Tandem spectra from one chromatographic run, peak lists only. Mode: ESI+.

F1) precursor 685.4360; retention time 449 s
m/e	rel. int. (%)
104.9645	1
158.9418	1
172.9567	1
184.8692	1
214.9509	1
240.9511	1
519.2578	2
685.4357	100

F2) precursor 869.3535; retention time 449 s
m/e	rel. int. (%)
214.9473	7
473.9763	11
474.3140	11
551.3655	11
590.3918	10
728.4965	8
840.5745	8
854.5863	16
854.8401	34
855.0905	44
855.3433	18
855.8405	10
866.0991	12
869.3533	100

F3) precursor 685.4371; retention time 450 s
m/e	rel. int. (%)
104.9640	1
172.9602	1
184.8685	1
214.9541	1
228.9723	1
519.2604	1
520.2656	1
685.4373	100

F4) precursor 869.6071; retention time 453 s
m/e	rel. int. (%)
240.9484	10
380.2374	10
493.9863	17
512.6672	10
590.0603	8
641.4403	8
854.5885	20
854.8423	62
855.0922	34
855.3491	29
855.5944	27
865.8426	21
866.0967	10
869.6036	100

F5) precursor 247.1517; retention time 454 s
m/e	rel. int. (%)
83.0276	3
107.0323	11
124.0609	100
125.0541	4
148.0638	20
149.0654	3
165.0933	8

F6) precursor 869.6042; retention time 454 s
m/e	rel. int. (%)
186.9744	9
240.9532	12
254.9655	20
467.3064	9
493.3265	9
512.6681	10
551.3641	9
815.5693	8
854.5895	23
854.8417	48
855.0931	34
855.3444	33
855.5981	17
869.6046	100

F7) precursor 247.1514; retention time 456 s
m/e	rel. int. (%)
83.0271	3
107.0309	7
124.0610	100
125.0627	8
148.0635	28
165.0891	11

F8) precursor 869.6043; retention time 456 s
m/e	rel. int. (%)
214.9521	7
254.9660	7
377.2329	7
493.3215	12
551.7003	7
728.4911	10
854.5922	15
854.8428	32
855.0968	32
855.3391	36
855.5946	20
866.3465	10
866.6061	8
869.6015	100

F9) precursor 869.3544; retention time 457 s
m/e	rel. int. (%)
186.9756	6
240.9557	6
454.9552	6
493.6548	8
532.0156	9
840.5752	7
854.5908	17
854.8521	30
855.0858	27
855.3419	21
855.5976	16
858.3809	7
866.1029	7
869.3518	100

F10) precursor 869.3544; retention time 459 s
m/e	rel. int. (%)
124.0608	8
214.9505	12
240.9516	15
254.9746	11
415.9368	8
815.5532	9
854.5958	14
854.8408	42
855.0954	39
855.3461	41
855.5886	20
865.6008	9
866.1002	14
869.3555	100

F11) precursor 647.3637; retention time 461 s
m/e	rel. int. (%)
104.9641	4
172.9592	5
175.0132	2
176.0449	2
184.8716	4
186.9741	3
214.9499	4
228.9652	2
240.9552	4
254.9688	3
266.8770	2
587.5467	2
645.5465	2
647.3639	100

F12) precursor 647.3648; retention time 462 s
m/e	rel. int. (%)
104.9629	3
158.9447	1
166.9866	1
172.9598	3
175.0121	1
176.0472	1
184.8709	2
186.9748	3
214.9500	2
240.9542	1
254.9682	4
268.9847	2
645.4969	1
647.3661	100

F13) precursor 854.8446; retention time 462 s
m/e	rel. int. (%)
228.9666	14
240.9519	18
254.9666	15
409.2648	7
438.2799	6
532.3527	6
554.3738	7
815.5606	8
840.0771	15
840.3444	20
840.5841	22
840.8301	20
841.0860	8
854.8439	100

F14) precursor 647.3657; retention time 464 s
m/e	rel. int. (%)
104.9635	2
172.9589	1
176.0456	2
176.9944	1
184.8699	2
186.9765	2
200.9323	1
214.9525	2
228.9661	2
240.9536	1
608.4174	2
645.3550	1
645.5461	1
647.3651	100

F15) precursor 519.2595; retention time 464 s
m/e	rel. int. (%)
90.9492	3
104.9642	7
123.0910	2
172.9599	2
176.0484	3
184.8730	3
186.9747	2
210.0331	2
302.9708	2
315.1855	2
517.3423	2
517.3704	5
517.4683	2
519.2599	100

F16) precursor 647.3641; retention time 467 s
m/e	rel. int. (%)
104.9629	5
158.9429	2
172.9581	5
176.0444	3
176.9935	2
184.8670	4
186.9741	5
200.9334	2
214.9498	3
240.9510	3
268.9833	2
608.4236	16
609.4269	6
647.3636	100

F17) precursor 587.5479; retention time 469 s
m/e	rel. int. (%)
104.9642	5
158.9391	2
172.9613	2
176.0433	3
184.8675	2
186.9760	4
214.9508	2
371.1582	3
474.3114	2
519.2587	35
520.2596	14
521.2659	2
585.4497	2
587.5468	100

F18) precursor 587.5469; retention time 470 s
m/e	rel. int. (%)
90.9461	2
104.9632	6
172.9561	7
176.0442	2
214.9516	2
240.9521	2
254.9703	2
474.3053	2
519.2582	34
520.2626	13
585.4488	5
585.4880	2
585.5325	2
587.5478	100

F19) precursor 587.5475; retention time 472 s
m/e	rel. int. (%)
104.9641	4
132.9620	3
158.9400	2
172.9598	5
175.0141	2
176.0453	2
186.9747	4
418.2478	3
474.3079	2
519.2578	36
520.2621	12
585.4511	5
585.5330	4
587.5488	100

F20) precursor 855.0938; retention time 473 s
m/e	rel. int. (%)
176.0462	9
214.9520	12
240.9498	8
244.1482	8
254.9672	11
268.9838	8
435.2742	8
641.9339	9
840.3290	16
840.5772	30
840.8323	21
841.0936	8
851.8487	12
855.0925	100

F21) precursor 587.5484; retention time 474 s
m/e	rel. int. (%)
104.9619	4
172.9594	5
176.0453	2
186.9757	3
228.9638	2
240.9527	2
254.9695	2
474.3112	1
519.2589	34
520.2699	11
521.2648	2
585.4468	11
585.5269	4
587.5480	100

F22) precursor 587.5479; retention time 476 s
m/e	rel. int. (%)
90.9471	2
104.9630	4
172.9600	2
184.8681	2
186.9753	3
240.9588	2
514.4663	2
519.2591	36
520.2603	11
521.2703	2
565.9129	2
585.4465	15
585.5295	3
587.5469	100

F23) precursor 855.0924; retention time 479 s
m/e	rel. int. (%)
117.0650	6
240.9507	8
268.9809	8
415.9300	9
496.3311	8
699.4766	6
814.5394	6
840.0789	7
840.3326	20
840.5757	18
840.8351	8
851.5911	7
853.4949	6
855.0909	100

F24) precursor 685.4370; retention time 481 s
m/e	rel. int. (%)
186.9752	1
519.2622	1
685.4360	100

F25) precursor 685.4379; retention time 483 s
m/e	rel. int. (%)
104.9641	1
172.9608	1
186.9763	1
519.2599	1
685.4376	100

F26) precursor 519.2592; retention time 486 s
m/e	rel. int. (%)
90.9450	3
104.9641	7
123.0913	3
166.9824	3
172.9569	5
176.0461	3
184.8685	3
186.9737	5
226.9376	2
370.9452	2
444.3798	4
517.3677	5
517.4718	4
519.2590	100

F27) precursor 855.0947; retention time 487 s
m/e	rel. int. (%)
240.9502	7
254.9702	12
473.9800	7
493.3334	8
687.4469	9
815.5733	7
840.0772	11
840.3345	36
840.5886	8
840.8380	25
841.0914	12
841.3359	9
853.4706	10
855.0934	100

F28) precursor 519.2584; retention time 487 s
m/e	rel. int. (%)
90.9454	3
104.9642	12
123.0909	5
132.9612	3
162.9749	3
172.9617	3
176.0484	3
184.8649	2
186.9766	4
437.1848	2
444.3756	4
517.3733	4
517.4669	3
519.2573	100

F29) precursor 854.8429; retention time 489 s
m/e	rel. int. (%)
172.9588	10
186.9766	12
240.9528	8
254.9671	11
493.3180	7
493.6597	7
512.6702	13
687.4409	8
840.0825	15
840.3325	23
840.5889	16
840.8320	14
841.0868	9
854.8456	100

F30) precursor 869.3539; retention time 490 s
m/e	rel. int. (%)
254.9658	5
415.9278	5
438.2782	5
728.4942	8
854.5991	10
854.8384	24
855.0895	24
855.3427	10
855.5934	9
865.6080	8
865.8510	6
866.1002	6
866.3517	5
869.3509	100

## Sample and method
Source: Paenibacillus
Acquired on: impact HD
Run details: medium: Nutrient Broth; time: 48 h; material: bacterial culture extract
Project: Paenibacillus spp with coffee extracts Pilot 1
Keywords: Paenibacillus, Coffee
Repository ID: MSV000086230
